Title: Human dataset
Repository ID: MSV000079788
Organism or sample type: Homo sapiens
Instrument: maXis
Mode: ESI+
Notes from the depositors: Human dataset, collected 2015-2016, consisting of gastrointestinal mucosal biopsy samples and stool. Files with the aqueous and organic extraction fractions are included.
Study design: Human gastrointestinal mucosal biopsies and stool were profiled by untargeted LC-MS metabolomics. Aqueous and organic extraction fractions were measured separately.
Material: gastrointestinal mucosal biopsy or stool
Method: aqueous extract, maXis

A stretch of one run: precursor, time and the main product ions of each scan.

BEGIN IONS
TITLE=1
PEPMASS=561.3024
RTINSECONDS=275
110.071 25
120.079 7
129.102 12
136.074 7
144.080 7
146.060 28
157.134 6
159.090 18
166.061 18
167.118 7
173.128 9
188.070 100
189.075 16
199.108 6
201.123 10
205.096 34
206.103 7
209.137 11
213.085 6
220.109 15
227.101 8
237.133 47
244.166 6
350.216 20
351.223 6
356.145 8
380.188 6
451.263 13
END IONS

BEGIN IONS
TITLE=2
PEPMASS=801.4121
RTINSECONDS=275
171.112 27
185.056 15
185.129 30
203.066 16
213.159 21
231.061 44
250.120 28
256.165 44
284.194 42
300.153 18
302.100 14
316.149 29
328.186 16
344.145 100
373.134 25
415.182 87
416.186 26
438.181 28
458.223 21
468.207 14
486.217 80
487.220 23
525.212 19
582.230 21
599.302 44
600.307 19
696.275 17
698.370 18
END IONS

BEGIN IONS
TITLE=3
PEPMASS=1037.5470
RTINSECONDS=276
120.080 6
215.102 11
215.140 7
258.144 4
272.128 5
334.174 6
335.189 13
344.159 23
362.169 43
363.172 10
364.181 4
376.184 8
377.196 6
448.276 12
449.276 5
461.237 27
462.242 8
463.250 5
477.223 8
477.252 5
530.255 5
577.318 9
590.278 23
591.285 7
703.362 5
704.371 5
748.368 4
1037.546 100
END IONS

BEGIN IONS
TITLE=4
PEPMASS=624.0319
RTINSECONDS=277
393.969 3
455.986 2
475.992 3
477.989 5
540.005 12
558.016 4
622.030 100
624.033 3
END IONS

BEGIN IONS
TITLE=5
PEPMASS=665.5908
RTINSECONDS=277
110.069 12
115.085 14
120.079 19
129.101 83
130.085 22
131.082 21
136.074 17
147.113 23
159.084 15
171.074 14
171.114 14
198.082 15
200.139 19
201.124 13
212.103 14
213.085 15
226.156 18
262.122 13
275.207 16
312.161 13
323.170 14
330.140 14
356.195 13
401.211 27
429.207 13
557.303 13
622.029 100
623.033 16
END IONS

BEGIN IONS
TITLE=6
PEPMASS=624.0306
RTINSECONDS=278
393.969 3
455.985 2
475.993 2
477.987 4
540.005 11
558.015 3
622.029 100
624.031 3
END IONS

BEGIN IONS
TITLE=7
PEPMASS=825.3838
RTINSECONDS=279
120.078 18
129.100 24
136.073 24
147.111 19
185.124 23
185.159 16
201.119 25
213.082 20
231.093 72
241.081 17
256.160 28
259.087 100
260.090 17
312.150 16
330.124 18
354.160 44
355.165 16
372.169 24
425.192 24
443.203 30
496.229 20
514.240 49
515.244 18
564.269 30
627.323 18
628.323 18
696.259 16
811.280 19
END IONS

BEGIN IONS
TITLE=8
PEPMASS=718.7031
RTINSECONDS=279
110.068 35
120.079 88
129.099 100
131.082 48
136.074 34
159.089 33
167.114 29
169.093 32
173.125 47
183.143 28
185.089 51
187.105 31
200.134 31
201.121 90
211.138 37
212.139 26
216.135 27
217.079 26
226.115 29
243.136 27
244.162 34
258.106 26
283.135 26
284.122 33
286.137 25
472.733 29
657.330 36
718.714 34
END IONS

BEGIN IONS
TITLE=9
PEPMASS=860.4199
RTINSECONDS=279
120.078 19
129.100 19
185.088 28
187.068 24
187.106 26
201.118 23
204.131 21
213.084 51
218.145 31
229.117 26
283.172 24
300.149 25
312.150 20
341.137 22
357.161 21
415.174 53
426.187 30
430.221 19
469.232 23
487.240 47
514.242 24
577.776 100
578.282 75
578.780 28
598.269 25
616.283 49
767.414 24
843.406 20
END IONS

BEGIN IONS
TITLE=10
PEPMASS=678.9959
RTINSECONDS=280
104.050 33
120.079 74
127.085 32
129.101 68
130.082 22
136.073 19
147.110 22
155.079 25
156.077 18
162.086 19
207.107 47
215.098 17
217.092 30
226.154 20
228.133 15
235.105 48
244.162 100
245.162 14
267.144 16
274.147 17
276.168 17
295.138 22
302.145 22
427.169 17
430.238 19
526.267 18
556.952 17
557.626 15
END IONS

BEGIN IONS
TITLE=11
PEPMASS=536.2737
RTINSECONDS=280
104.051 17
120.079 54
121.082 5
129.100 9
130.063 7
130.083 6
132.078 9
147.110 10
158.094 7
171.110 9
181.094 11
199.104 9
206.096 47
207.105 9
230.146 7
233.161 11
248.156 26
251.117 100
252.120 12
261.155 6
279.111 18
282.139 11
330.175 8
349.202 13
359.186 6
428.242 7
446.254 49
447.255 9
END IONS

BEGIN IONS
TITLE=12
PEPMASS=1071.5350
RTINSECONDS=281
181.095 3
230.142 4
248.156 7
251.117 5
279.109 11
282.142 4
300.149 3
330.175 3
348.130 3
348.186 3
349.194 4
392.193 5
428.239 10
446.252 61
447.256 16
448.260 3
461.210 5
462.221 3
479.221 4
494.237 3
495.200 4
593.317 10
598.298 2
608.284 4
680.350 5
681.351 3
793.433 2
1071.535 100
END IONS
